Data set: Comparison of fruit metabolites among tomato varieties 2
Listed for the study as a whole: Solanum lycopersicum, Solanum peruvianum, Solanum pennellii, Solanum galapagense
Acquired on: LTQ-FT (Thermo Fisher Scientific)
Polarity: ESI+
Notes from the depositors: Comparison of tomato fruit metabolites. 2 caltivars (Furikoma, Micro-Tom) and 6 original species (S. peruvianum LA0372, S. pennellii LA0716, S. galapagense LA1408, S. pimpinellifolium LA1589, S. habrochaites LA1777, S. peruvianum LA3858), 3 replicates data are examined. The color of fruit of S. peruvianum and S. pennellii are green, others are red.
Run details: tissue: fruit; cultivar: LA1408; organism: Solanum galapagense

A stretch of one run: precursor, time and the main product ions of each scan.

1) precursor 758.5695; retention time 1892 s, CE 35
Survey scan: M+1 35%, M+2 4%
|M/Z|Abund|
|:---|:---|
|341.149|11|
|415.365|23|
|447.100|12|
|460.968|7|
|478.263|34|
|496.313|49|
|502.469|100|
|520.320|17|
|586.375|6|
|599.344|6|
|638.420|11|
|701.724|15|
|729.848|16|
|740.582|3|

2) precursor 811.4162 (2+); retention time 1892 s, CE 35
|M/Z|Abund|
|:---|:---|
|666.292|14|
|680.214|52|
|680.972|16|
|722.710|11|
|728.430|6|
|736.726|100|
|737.494|33|
|788.533|23|
|793.660|11|
|1066.489|9|
|1164.479|9|
|1165.516|19|
|1166.483|7|
|1222.579|9|

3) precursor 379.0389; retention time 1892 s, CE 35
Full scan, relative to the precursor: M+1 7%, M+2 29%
|M/Z|Abund|
|:---|:---|
|310.011|29|
|310.957|100|

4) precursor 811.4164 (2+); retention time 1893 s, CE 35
|M/Z|Abund|
|:---|:---|
|666.221|10|
|680.259|37|
|681.008|15|
|722.762|12|
|736.331|13|
|737.023|100|
|788.292|13|
|788.920|9|
|793.802|11|
|1065.657|5|
|1066.489|5|
|1164.448|6|
|1165.520|17|
|1222.529|6|

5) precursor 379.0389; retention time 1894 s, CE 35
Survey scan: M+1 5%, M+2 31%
|M/Z|Abund|
|:---|:---|
|309.984|32|
|310.934|100|

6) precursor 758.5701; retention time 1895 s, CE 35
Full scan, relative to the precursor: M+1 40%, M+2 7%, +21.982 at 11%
|M/Z|Abund|
|:---|:---|
|243.225|3|
|333.162|11|
|464.525|12|
|478.370|80|
|496.500|33|
|502.479|100|
|528.091|7|
|560.534|9|
|575.713|6|
|605.018|18|
|676.502|6|
|740.089|16|

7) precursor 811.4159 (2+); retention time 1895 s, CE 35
|M/Z|Abund|
|:---|:---|
|666.199|9|
|680.298|43|
|681.015|9|
|723.181|12|
|736.963|100|
|737.923|6|
|788.353|16|
|789.077|8|
|794.138|7|
|1066.537|5|
|1164.527|6|
|1165.529|14|
|1166.623|5|
|1222.519|6|

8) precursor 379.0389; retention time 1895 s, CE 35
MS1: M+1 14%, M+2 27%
|M/Z|Abund|
|:---|:---|
|309.957|30|
|310.959|100|

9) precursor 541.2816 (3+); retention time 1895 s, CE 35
|M/Z|Abund|
|:---|:---|
|456.307|1|
|474.864|1|
|482.037|2|
|491.427|10|
|497.770|4|
|509.683|10|
|525.007|1|
|525.667|6|
|582.883|2|
|626.401|1|
|679.868|3|
|680.486|2|
|736.516|100|
|737.534|4|

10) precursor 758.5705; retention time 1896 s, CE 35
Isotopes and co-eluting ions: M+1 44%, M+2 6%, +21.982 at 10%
|M/Z|Abund|
|:---|:---|
|281.115|7|
|379.095|7|
|478.349|13|
|496.462|100|
|502.454|46|
|515.428|2|
|573.573|7|
|575.604|13|
|612.082|3|
|650.994|9|
|726.201|3|
|740.187|5|

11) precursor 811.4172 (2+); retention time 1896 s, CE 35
|M/Z|Abund|
|:---|:---|
|666.167|10|
|680.220|46|
|681.046|17|
|722.795|13|
|728.068|6|
|736.753|100|
|737.485|39|
|788.527|22|
|793.813|15|
|1066.499|8|
|1164.512|9|
|1165.531|19|
|1166.479|5|
|1222.625|8|

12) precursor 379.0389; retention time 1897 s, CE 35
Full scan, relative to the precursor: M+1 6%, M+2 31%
|M/Z|Abund|
|:---|:---|
|309.979|30|
|311.001|100|

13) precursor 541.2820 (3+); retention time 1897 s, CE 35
|M/Z|Abund|
|:---|:---|
|456.183|2|
|482.169|2|
|491.323|11|
|497.936|6|
|509.714|8|
|525.548|6|
|529.222|1|
|582.904|2|
|626.279|1|
|680.075|6|
|736.466|100|
|737.431|2|

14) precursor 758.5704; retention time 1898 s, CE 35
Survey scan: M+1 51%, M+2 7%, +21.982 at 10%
|M/Z|Abund|
|:---|:---|
|281.089|27|
|303.146|9|
|307.963|13|
|478.398|37|
|496.352|56|
|502.490|100|
|503.505|18|
|515.518|13|
|575.349|18|
|578.975|11|
|676.871|9|
|737.373|15|
|740.380|31|
|743.354|33|

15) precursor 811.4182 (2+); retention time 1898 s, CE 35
|M/Z|Abund|
|:---|:---|
|665.728|5|
|666.432|12|
|680.219|51|
|680.955|15|
|722.859|14|
|736.784|100|
|737.468|33|
|788.501|26|
|793.674|13|
|1066.473|8|
|1164.568|10|
|1165.511|17|
|1166.416|5|
|1222.565|8|

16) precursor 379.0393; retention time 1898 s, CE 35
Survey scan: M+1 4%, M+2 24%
|M/Z|Abund|
|:---|:---|
|309.954|32|
|310.943|100|

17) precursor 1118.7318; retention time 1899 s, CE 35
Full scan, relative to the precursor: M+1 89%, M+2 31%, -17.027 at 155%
|M/Z|Abund|
|:---|:---|
|441.368|21|
|522.242|70|
|544.581|58|
|597.728|40|
|648.498|60|
|682.241|92|
|695.253|68|
|705.030|38|
|956.429|68|
|980.361|20|
|986.941|60|
|992.185|100|
|1095.531|37|

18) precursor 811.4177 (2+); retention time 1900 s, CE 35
|M/Z|Abund|
|:---|:---|
|666.271|14|
|680.227|47|
|681.043|19|
|722.771|13|
|736.779|100|
|737.459|32|
|788.272|16|
|788.942|7|
|793.746|14|
|1066.450|7|
|1164.648|10|
|1165.517|17|
|1166.516|7|
|1222.510|10|

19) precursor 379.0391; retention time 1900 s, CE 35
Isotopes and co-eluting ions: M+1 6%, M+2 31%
|M/Z|Abund|
|:---|:---|
|310.046|38|
|310.950|100|

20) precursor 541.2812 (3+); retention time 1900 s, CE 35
|M/Z|Abund|
|:---|:---|
|404.831|1|
|456.273|2|
|482.095|2|
|491.321|12|
|497.742|3|
|509.672|6|
|525.069|2|
|525.756|4|
|582.782|2|
|626.287|2|
|680.045|5|
|736.510|100|
|737.400|2|
|808.331|1|

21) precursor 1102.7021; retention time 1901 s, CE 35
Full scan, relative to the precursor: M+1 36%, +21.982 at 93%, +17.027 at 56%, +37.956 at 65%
|M/Z|Abund|
|:---|:---|
|339.135|13|
|485.305|14|
|486.273|15|
|505.364|5|
|607.180|11|
|608.278|8|
|647.373|21|
|648.298|32|
|665.252|67|
|666.251|100|
|892.553|28|
|971.543|7|
|1044.358|28|
|1084.507|43|

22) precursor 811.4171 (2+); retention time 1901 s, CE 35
|M/Z|Abund|
|:---|:---|
|666.204|7|
|680.234|44|
|680.971|12|
|722.752|9|
|736.933|100|
|737.882|5|
|788.290|14|
|789.066|8|
|793.624|7|
|802.130|5|
|1066.431|6|
|1164.597|8|
|1165.513|15|
|1222.578|6|

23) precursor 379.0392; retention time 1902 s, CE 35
|M/Z|Abund|
|:---|:---|
|310.013|30|
|310.985|100|

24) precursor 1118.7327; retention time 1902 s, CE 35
|M/Z|Abund|
|:---|:---|
|793.943|30|
|827.658|76|
|870.198|42|
|956.184|63|
|998.400|86|
|1063.993|100|

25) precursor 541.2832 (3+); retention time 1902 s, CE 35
|M/Z|Abund|
|:---|:---|
|456.308|1|
|474.812|1|
|482.145|2|
|491.406|12|
|497.657|2|
|498.418|1|
|509.697|7|
|525.672|5|
|582.672|3|
|626.274|2|
|680.177|5|
|736.550|100|
|737.421|7|
|1222.621|1|

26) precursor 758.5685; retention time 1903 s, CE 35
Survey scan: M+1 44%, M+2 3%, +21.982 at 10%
|M/Z|Abund|
|:---|:---|
|249.048|18|
|258.136|12|
|381.170|10|
|443.284|20|
|478.279|24|
|496.400|100|
|502.523|71|
|553.259|8|
|575.380|19|
|585.710|11|
|617.594|11|
|694.153|38|
|722.230|11|
|740.956|6|

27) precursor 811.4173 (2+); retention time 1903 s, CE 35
|M/Z|Abund|
|:---|:---|
|666.215|13|
|680.221|36|
|681.044|12|
|722.765|12|
|723.588|4|
|728.151|4|
|736.921|100|
|788.530|21|
|793.582|8|
|1066.412|6|
|1164.428|7|
|1165.499|15|
|1166.534|5|
|1222.554|5|

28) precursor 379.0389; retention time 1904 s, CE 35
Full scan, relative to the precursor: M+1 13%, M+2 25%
|M/Z|Abund|
|:---|:---|
|309.990|29|
|310.988|100|

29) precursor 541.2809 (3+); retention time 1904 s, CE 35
|M/Z|Abund|
|:---|:---|
|404.973|2|
|456.216|2|
|474.963|2|
|481.819|2|
|491.447|23|
|497.711|7|
|498.317|3|
|509.727|16|
|525.683|12|
|582.788|5|
|626.317|4|
|679.943|9|
|736.258|100|
|736.925|78|

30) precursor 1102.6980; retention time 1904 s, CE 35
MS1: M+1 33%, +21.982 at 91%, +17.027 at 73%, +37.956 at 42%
|M/Z|Abund|
|:---|:---|
|485.240|23|
|486.338|15|
|504.257|6|
|505.257|8|
|607.307|8|
|647.454|18|
|648.416|25|
|665.225|85|
|666.343|100|
|892.421|9|
|893.329|11|
|971.313|6|
|1044.336|26|
|1084.591|45|

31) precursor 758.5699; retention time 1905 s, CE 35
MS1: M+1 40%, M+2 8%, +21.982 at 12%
|M/Z|Abund|
|:---|:---|
|281.061|8|
|419.033|5|
|453.654|8|
|478.290|49|
|496.250|100|
|498.115|19|
|502.443|79|
|520.471|11|
|532.578|7|
|573.575|8|
|575.219|14|
|617.341|12|
|634.053|15|
|737.623|8|

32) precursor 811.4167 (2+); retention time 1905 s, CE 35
|M/Z|Abund|
|:---|:---|
|666.232|12|
|680.225|50|
|681.081|13|
|722.799|11|
|736.761|100|
|737.471|28|
|788.326|20|
|789.010|7|
|794.021|8|
|1066.440|7|
|1164.507|8|
|1165.551|16|
|1166.538|5|
|1222.588|8|

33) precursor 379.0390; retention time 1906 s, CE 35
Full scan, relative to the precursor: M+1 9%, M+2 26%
|M/Z|Abund|
|:---|:---|
|310.026|34|
|310.972|100|

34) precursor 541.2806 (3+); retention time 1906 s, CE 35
|M/Z|Abund|
|:---|:---|
|456.287|2|
|474.888|1|
|482.168|2|
|491.394|13|
|497.924|4|
|509.665|11|
|525.681|5|
|582.690|2|
|626.239|2|
|679.860|5|
|680.476|1|
|736.501|100|
|737.434|3|
|808.424|1|

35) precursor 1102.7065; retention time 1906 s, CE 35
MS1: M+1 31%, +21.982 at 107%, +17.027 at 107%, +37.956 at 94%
|M/Z|Abund|
|:---|:---|
|339.319|11|
|485.579|22|
|486.413|17|
|608.401|10|
|647.223|18|
|648.277|33|
|665.241|73|
|666.255|100|
|892.229|15|
|893.399|10|
|971.450|9|
|989.364|9|
|1044.296|31|
|1084.508|47|

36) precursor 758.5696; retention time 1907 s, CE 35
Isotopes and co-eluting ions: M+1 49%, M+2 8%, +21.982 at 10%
|M/Z|Abund|
|:---|:---|
|283.204|5|
|364.241|6|
|434.807|19|
|478.397|38|
|496.354|74|
|502.394|100|
|504.599|26|
|573.375|24|
|577.710|42|
|698.095|19|
|723.885|25|
|725.747|6|
|741.098|6|

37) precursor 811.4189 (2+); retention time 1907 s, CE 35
|M/Z|Abund|
|:---|:---|
|666.532|11|
|680.275|48|
|680.976|14|
|722.824|11|
|736.746|100|
|737.569|37|
|788.318|15|
|789.042|8|
|793.333|6|
|794.109|8|
|1066.590|6|
|1164.549|7|
|1165.542|19|
|1222.596|7|

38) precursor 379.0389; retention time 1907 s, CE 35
|M/Z|Abund|
|:---|:---|
|309.956|31|
|311.022|100|

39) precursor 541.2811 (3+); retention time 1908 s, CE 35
|M/Z|Abund|
|:---|:---|
|456.150|1|
|482.081|2|
|491.343|15|
|497.870|4|
|509.671|10|
|525.047|1|
|525.767|4|
|582.935|3|
|626.434|2|
|680.001|5|
|736.507|100|
|737.404|5|

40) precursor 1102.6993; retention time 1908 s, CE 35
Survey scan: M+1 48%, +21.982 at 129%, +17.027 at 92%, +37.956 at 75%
|M/Z|Abund|
|:---|:---|
|485.305|12|
|486.263|18|
|607.333|14|
|608.395|8|
|638.467|5|
|647.347|18|
|648.363|26|
|665.211|51|
|666.194|100|
|892.519|10|
|893.354|5|
|1044.393|13|
|1083.922|8|
|1084.620|27|

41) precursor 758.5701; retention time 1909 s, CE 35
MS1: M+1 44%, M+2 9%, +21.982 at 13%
|M/Z|Abund|
|:---|:---|
|391.380|15|
|446.062|26|
|478.461|56|
|496.270|100|
|502.406|70|
|514.324|18|
|520.377|7|
|553.811|27|
|559.244|19|
|616.434|15|
|659.503|17|
|686.226|9|
|739.727|9|
|740.694|13|

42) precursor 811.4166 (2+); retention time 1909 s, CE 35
|M/Z|Abund|
|:---|:---|
|666.213|10|
|666.932|8|
|680.215|51|
|680.999|17|
|723.038|19|
|736.774|100|
|737.477|42|
|788.628|23|
|793.575|5|
|1066.518|7|
|1164.591|9|
|1165.494|18|
|1166.558|6|
|1222.636|8|

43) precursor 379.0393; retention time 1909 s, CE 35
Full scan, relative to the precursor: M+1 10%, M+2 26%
|M/Z|Abund|
|:---|:---|
|309.917|32|
|310.915|100|

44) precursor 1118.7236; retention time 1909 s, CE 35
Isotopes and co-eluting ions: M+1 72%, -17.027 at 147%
|M/Z|Abund|
|:---|:---|
|658.805|49|
|794.597|56|
|820.905|39|
|826.680|100|
|920.436|72|

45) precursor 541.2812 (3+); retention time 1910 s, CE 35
|M/Z|Abund|
|:---|:---|
|456.284|2|
|474.670|1|
|482.133|3|
|491.342|18|
|497.895|6|
|509.671|15|
|525.677|8|
|555.371|2|
|582.603|2|
|626.270|3|
|680.044|7|
|727.984|2|
|736.296|100|
|736.994|59|

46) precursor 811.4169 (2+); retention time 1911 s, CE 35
|M/Z|Abund|
|:---|:---|
|666.221|14|
|680.243|50|
|680.989|20|
|722.798|15|
|728.083|8|
|736.754|100|
|737.535|35|
|788.343|16|
|789.007|7|
|1066.406|8|
|1164.522|9|
|1165.569|20|
|1166.520|5|
|1222.485|8|

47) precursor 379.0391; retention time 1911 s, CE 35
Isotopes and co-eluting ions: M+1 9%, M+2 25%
|M/Z|Abund|
|:---|:---|
|310.016|32|
|310.981|100|

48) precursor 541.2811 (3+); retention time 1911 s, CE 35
|M/Z|Abund|
|:---|:---|
|456.241|1|
|482.056|1|
|491.362|13|
|497.949|4|
|509.674|9|
|525.330|4|
|526.030|3|
|582.929|3|
|626.319|2|
|680.056|6|
|728.157|1|
|736.538|100|
|737.603|2|
|808.363|1|

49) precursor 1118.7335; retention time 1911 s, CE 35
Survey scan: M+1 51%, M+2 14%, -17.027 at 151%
|M/Z|Abund|
|:---|:---|
|794.255|28|
|806.405|26|
|956.415|100|
|1066.963|16|
|1100.453|72|

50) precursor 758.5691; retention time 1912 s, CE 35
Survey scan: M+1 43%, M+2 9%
|M/Z|Abund|
|:---|:---|
|279.219|13|
|478.535|5|
|496.313|43|
|502.444|100|
|520.119|13|
|573.136|36|
|575.265|8|
|711.658|9|
|735.063|10|

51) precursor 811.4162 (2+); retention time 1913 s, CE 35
|M/Z|Abund|
|:---|:---|
|666.333|11|
|680.226|51|
|680.883|11|
|722.756|10|
|736.971|100|
|737.894|5|
|788.323|11|
|788.959|7|
|793.702|9|
|1066.458|5|
|1164.683|10|
|1165.535|15|
|1166.580|6|
|1222.541|7|

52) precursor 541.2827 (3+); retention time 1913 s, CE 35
|M/Z|Abund|
|:---|:---|
|404.732|1|
|456.159|1|
|481.932|2|
|491.359|14|
|497.724|2|
|509.680|11|
|525.654|5|
|582.680|1|
|626.277|2|
|680.017|5|
|736.441|100|
|737.437|2|

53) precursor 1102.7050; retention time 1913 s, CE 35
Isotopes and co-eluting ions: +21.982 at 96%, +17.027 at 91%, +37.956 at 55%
|M/Z|Abund|
|:---|:---|
|339.248|8|
|485.169|13|
|486.243|19|
|487.288|7|
|647.358|20|
|648.371|21|
|665.249|72|
|666.261|100|
|892.336|17|
|893.311|8|
|971.489|9|
|989.440|8|
|1044.486|21|
|1084.651|57|

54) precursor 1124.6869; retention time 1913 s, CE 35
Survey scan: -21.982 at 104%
|M/Z|Abund|
|:---|:---|
|864.502|3|
|899.482|2|
|949.677|1|
|994.743|2|
|995.693|8|
|1038.618|4|
|1062.704|2|
|1066.013|35|
|1066.664|100|
|1067.624|4|
|1096.614|5|
|1105.728|3|
|1106.638|27|
|1107.575|1|

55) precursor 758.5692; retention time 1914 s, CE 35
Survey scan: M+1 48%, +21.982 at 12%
|M/Z|Abund|
|:---|:---|
|341.082|4|
|345.402|3|
|443.235|4|
|478.424|34|
|496.407|75|
|502.271|100|
|520.291|27|
|572.563|6|
|578.415|17|
|617.784|9|
|733.127|9|
|740.852|20|

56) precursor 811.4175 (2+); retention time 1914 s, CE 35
|M/Z|Abund|
|:---|:---|
|666.234|11|
|680.005|18|
|680.607|41|
|722.955|18|
|728.124|6|
|736.377|21|
|737.037|100|
|788.332|14|
|789.013|6|
|793.726|10|
|1066.487|6|
|1164.496|8|
|1165.547|18|
|1222.525|6|

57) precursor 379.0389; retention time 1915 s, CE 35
|M/Z|Abund|
|:---|:---|
|310.039|36|
|310.947|100|

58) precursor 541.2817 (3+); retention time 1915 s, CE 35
|M/Z|Abund|
|:---|:---|
|456.236|1|
|491.371|12|
|498.046|3|
|509.643|9|
|525.657|7|
|529.370|1|
|582.647|2|
|680.138|5|
|736.553|100|
|737.402|2|
|808.466|1|

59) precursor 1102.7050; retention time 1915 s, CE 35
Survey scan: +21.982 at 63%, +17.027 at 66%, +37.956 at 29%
|M/Z|Abund|
|:---|:---|
|485.311|20|
|486.199|19|
|487.160|11|
|607.294|10|
|608.200|9|
|647.347|21|
|648.337|23|
|665.230|73|
|666.289|100|
|892.568|15|
|989.348|8|
|1044.304|31|
|1083.977|12|
|1084.650|45|

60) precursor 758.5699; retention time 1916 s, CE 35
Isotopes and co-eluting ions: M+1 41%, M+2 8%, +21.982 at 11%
|M/Z|Abund|
|:---|:---|
|298.866|14|
|496.458|98|
|502.547|100|
|520.297|27|
|554.441|11|
|560.355|9|
|575.702|19|
|577.588|21|
|617.559|16|
|635.630|20|
|659.638|13|
|665.394|3|
|740.264|13|

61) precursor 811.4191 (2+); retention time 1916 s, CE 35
|M/Z|Abund|
|:---|:---|
|666.190|16|
|680.189|52|
|680.969|22|
|722.779|12|
|728.247|9|
|736.758|100|
|737.551|29|
|788.615|26|
|793.687|12|
|1066.464|11|
|1164.454|9|
|1165.537|18|
|1166.637|7|
|1222.487|10|

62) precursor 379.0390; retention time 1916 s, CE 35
|M/Z|Abund|
|:---|:---|
|309.990|33|
|310.977|100|

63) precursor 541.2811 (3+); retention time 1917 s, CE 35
|M/Z|Abund|
|:---|:---|
|491.339|12|
|497.874|4|
|509.667|10|
|525.759|4|
|582.826|2|
|626.248|2|
|679.987|5|
|736.533|100|
|737.480|1|

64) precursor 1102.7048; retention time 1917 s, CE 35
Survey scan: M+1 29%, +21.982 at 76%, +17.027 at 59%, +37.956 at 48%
|M/Z|Abund|
|:---|:---|
|339.233|7|
|485.324|20|
|486.252|19|
|607.126|7|
|608.474|9|
|647.333|18|
|648.363|30|
|665.241|62|
|666.226|100|
|892.413|9|
|893.286|8|
|971.545|6|
|1044.423|20|
|1084.622|34|

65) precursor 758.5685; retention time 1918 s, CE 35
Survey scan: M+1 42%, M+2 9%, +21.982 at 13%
|M/Z|Abund|
|:---|:---|
|266.158|3|
|340.732|44|
|405.212|2|
|422.238|15|
|478.294|79|
|496.350|50|
|502.402|100|
|548.253|29|
|575.651|26|
|629.596|13|
|670.487|9|
|740.172|15|

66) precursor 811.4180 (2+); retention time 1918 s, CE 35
|M/Z|Abund|
|:---|:---|
|666.171|11|
|680.397|54|
|722.928|15|
|728.466|4|
|736.941|100|
|737.958|5|
|788.443|22|
|793.711|9|
|1065.540|5|
|1066.447|5|
|1164.419|6|
|1165.474|16|
|1166.604|6|
|1222.534|6|

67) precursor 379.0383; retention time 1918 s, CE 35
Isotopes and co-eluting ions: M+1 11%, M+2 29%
|M/Z|Abund|
|:---|:---|
|310.017|30|
|311.001|100|

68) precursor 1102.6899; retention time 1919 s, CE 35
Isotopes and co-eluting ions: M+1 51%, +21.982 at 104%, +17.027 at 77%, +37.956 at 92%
|M/Z|Abund|
|:---|:---|
|485.327|11|
|486.262|25|
|487.266|8|
|607.301|9|
|608.457|11|
|647.296|22|
|648.227|37|
|665.254|92|
|666.236|100|
|892.292|9|
|893.469|7|
|971.603|7|
|1044.478|24|
|1084.476|59|

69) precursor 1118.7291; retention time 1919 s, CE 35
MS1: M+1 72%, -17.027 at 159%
|M/Z|Abund|
|:---|:---|
|609.569|100|
|910.107|72|
|928.148|78|
|1012.212|60|
|1056.803|38|
|1100.665|43|

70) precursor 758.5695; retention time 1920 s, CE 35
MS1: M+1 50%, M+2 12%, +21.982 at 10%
|M/Z|Abund|
|:---|:---|
|325.230|17|
|382.387|14|
|478.490|36|
|496.329|76|
|502.237|100|
|520.254|27|
|573.552|62|
|612.479|41|
|617.352|14|
|624.132|23|
|679.881|12|
|688.331|32|
|727.166|23|
|743.635|16|

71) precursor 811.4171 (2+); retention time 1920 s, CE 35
|M/Z|Abund|
|:---|:---|
|666.335|16|
|680.241|58|
|680.945|16|
|722.810|17|
|723.503|5|
|736.797|100|
|737.449|33|
|788.505|30|
|793.643|10|
|1066.413|8|
|1164.525|10|
|1165.496|22|
|1166.504|7|
|1222.526|10|

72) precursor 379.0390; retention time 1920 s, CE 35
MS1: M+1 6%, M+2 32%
|M/Z|Abund|
|:---|:---|
|309.949|33|
|310.952|100|

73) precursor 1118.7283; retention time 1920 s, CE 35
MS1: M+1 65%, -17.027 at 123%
|M/Z|Abund|
|:---|:---|
|381.381|54|
|726.583|88|
|776.707|68|
|834.351|100|
|955.458|98|
|1037.592|42|

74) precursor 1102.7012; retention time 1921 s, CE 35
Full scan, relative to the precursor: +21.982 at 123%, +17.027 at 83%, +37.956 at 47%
|M/Z|Abund|
|:---|:---|
|339.258|9|
|485.257|21|
|486.343|22|
|607.210|9|
|608.312|10|
|647.453|18|
|648.384|23|
|665.309|67|
|666.315|100|
|892.544|14|
|971.570|12|
|989.170|9|
|1044.365|30|
|1084.496|48|

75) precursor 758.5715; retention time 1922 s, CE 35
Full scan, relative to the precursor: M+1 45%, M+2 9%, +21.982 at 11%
|M/Z|Abund|
|:---|:---|
|281.033|23|
|398.011|13|
|419.274|15|
|422.382|6|
|423.289|17|
|448.339|20|
|476.311|4|
|478.418|26|
|496.442|35|
|502.325|100|
|520.485|19|
|573.457|3|
|616.214|4|
|692.708|4|

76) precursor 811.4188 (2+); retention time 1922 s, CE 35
|M/Z|Abund|
|:---|:---|
|666.128|10|
|666.974|6|
|680.221|42|
|681.004|12|
|722.812|13|
|736.933|100|
|788.275|10|
|788.969|9|
|793.697|9|
|1066.489|7|
|1164.490|8|
|1165.509|17|
|1166.590|6|
|1222.507|7|

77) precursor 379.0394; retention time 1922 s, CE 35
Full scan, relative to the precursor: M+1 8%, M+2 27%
|M/Z|Abund|
|:---|:---|
|310.027|37|
|310.962|100|

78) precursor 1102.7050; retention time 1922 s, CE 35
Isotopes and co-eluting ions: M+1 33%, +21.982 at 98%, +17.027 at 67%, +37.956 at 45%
|M/Z|Abund|
|:---|:---|
|485.294|14|
|486.320|13|
|607.391|8|
|608.403|7|
|647.258|16|
|648.336|28|
|665.277|55|
|666.367|100|
|892.315|10|
|893.295|7|
|971.581|7|
|989.284|7|
|1044.525|22|
|1084.575|46|

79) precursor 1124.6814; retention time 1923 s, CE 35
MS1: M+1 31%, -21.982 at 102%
|M/Z|Abund|
|:---|:---|
|864.538|2|
|899.565|2|
|994.500|4|
|995.596|6|
|1037.609|1|
|1038.636|5|
|1062.705|2|
|1065.575|35|
|1066.562|100|
|1067.605|3|
|1095.635|1|
|1096.676|3|
|1105.771|11|
|1106.634|25|

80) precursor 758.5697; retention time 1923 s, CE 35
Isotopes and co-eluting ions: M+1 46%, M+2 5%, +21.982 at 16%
|M/Z|Abund|
|:---|:---|
|281.017|37|
|406.454|15|
|478.506|32|
|494.277|17|
|496.331|91|
|502.506|100|
|524.316|12|
|546.853|30|
|573.518|11|
|575.565|13|
|586.951|26|
|666.523|11|
|686.952|23|
|722.223|23|

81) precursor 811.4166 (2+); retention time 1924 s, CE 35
|M/Z|Abund|
|:---|:---|
|666.165|10|
|680.389|53|
|723.007|14|
|736.882|100|
|737.925|5|
|788.471|18|
|793.229|4|
|793.916|5|
|1065.552|4|
|1066.458|5|
|1164.618|8|
|1165.561|15|
|1166.529|5|
|1222.515|6|

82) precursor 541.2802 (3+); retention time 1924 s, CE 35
|M/Z|Abund|
|:---|:---|
|456.116|1|
|482.096|1|
|483.916|1|
|491.318|11|
|497.685|3|
|498.397|2|
|509.683|8|
|525.528|8|
|582.743|2|
|626.330|2|
|679.816|3|
|680.530|1|
|736.519|100|
|737.410|4|

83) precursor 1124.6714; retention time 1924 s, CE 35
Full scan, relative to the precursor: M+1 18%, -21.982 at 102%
|M/Z|Abund|
|:---|:---|
|864.532|2|
|899.528|1|
|949.500|2|
|994.756|3|
|995.624|5|
|1037.679|1|
|1038.663|3|
|1062.565|1|
|1065.819|27|
|1066.643|100|
|1067.622|3|
|1096.663|4|
|1105.745|5|
|1106.600|24|

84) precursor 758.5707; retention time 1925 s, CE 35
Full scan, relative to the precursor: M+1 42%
|M/Z|Abund|
|:---|:---|
|281.181|9|
|429.231|4|
|478.400|33|
|496.435|61|
|502.313|100|
|503.132|5|
|520.142|10|
|570.129|4|
|573.804|5|
|575.626|3|
|597.205|12|
|602.077|21|
|679.074|8|
|711.772|7|

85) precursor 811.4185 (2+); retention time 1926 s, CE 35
|M/Z|Abund|
|:---|:---|
|666.209|10|
|680.235|37|
|680.974|12|
|722.977|16|
|736.962|100|
|737.891|5|
|788.562|22|
|793.628|9|
|802.162|4|
|1066.478|7|
|1164.496|8|
|1165.505|17|
|1166.600|5|
|1222.458|7|

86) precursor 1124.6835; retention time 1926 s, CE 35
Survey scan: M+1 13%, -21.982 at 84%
|M/Z|Abund|
|:---|:---|
|864.524|2|
|898.691|1|
|949.574|1|
|994.517|3|
|995.660|6|
|1038.649|5|
|1062.674|2|
|1065.656|33|
|1066.617|100|
|1067.628|3|
|1095.777|1|
|1096.627|3|
|1105.665|7|
|1106.640|26|

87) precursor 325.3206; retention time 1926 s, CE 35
|M/Z|Abund|
|:---|:---|
|269.255|3|
|308.365|100|

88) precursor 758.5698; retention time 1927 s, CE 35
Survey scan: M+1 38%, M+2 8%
|M/Z|Abund|
|:---|:---|
|281.216|13|
|341.115|15|
|429.103|10|
|478.556|26|
|496.415|56|
|502.455|100|
|555.510|23|
|573.377|20|
|575.282|10|
|603.435|8|
|638.246|13|
|677.481|3|
|715.184|3|
|726.264|6|

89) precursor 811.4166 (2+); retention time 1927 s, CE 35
|M/Z|Abund|
|:---|:---|
|666.206|17|
|680.205|50|
|681.000|20|
|722.764|14|
|728.098|7|
|736.774|100|
|737.504|39|
|788.498|23|
|793.720|11|
|802.135|5|
|1066.494|7|
|1164.644|12|
|1165.533|19|
|1222.502|8|

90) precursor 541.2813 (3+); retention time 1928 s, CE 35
|M/Z|Abund|
|:---|:---|
|453.586|1|
|456.091|2|
|483.829|1|
|491.353|24|
|497.880|6|
|509.670|13|
|525.623|11|
|529.185|2|
|582.835|3|
|626.384|2|
|680.055|8|
|736.298|100|
|736.898|69|
|808.443|2|

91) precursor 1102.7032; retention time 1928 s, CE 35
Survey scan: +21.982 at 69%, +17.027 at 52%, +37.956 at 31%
|M/Z|Abund|
|:---|:---|
|485.187|13|
|486.299|16|
|487.262|7|
|607.376|11|
|608.382|7|
|647.335|19|
|648.332|30|
|665.187|70|
|666.339|100|
|746.372|8|
|892.483|13|
|893.339|11|
|1044.542|24|
|1084.538|48|
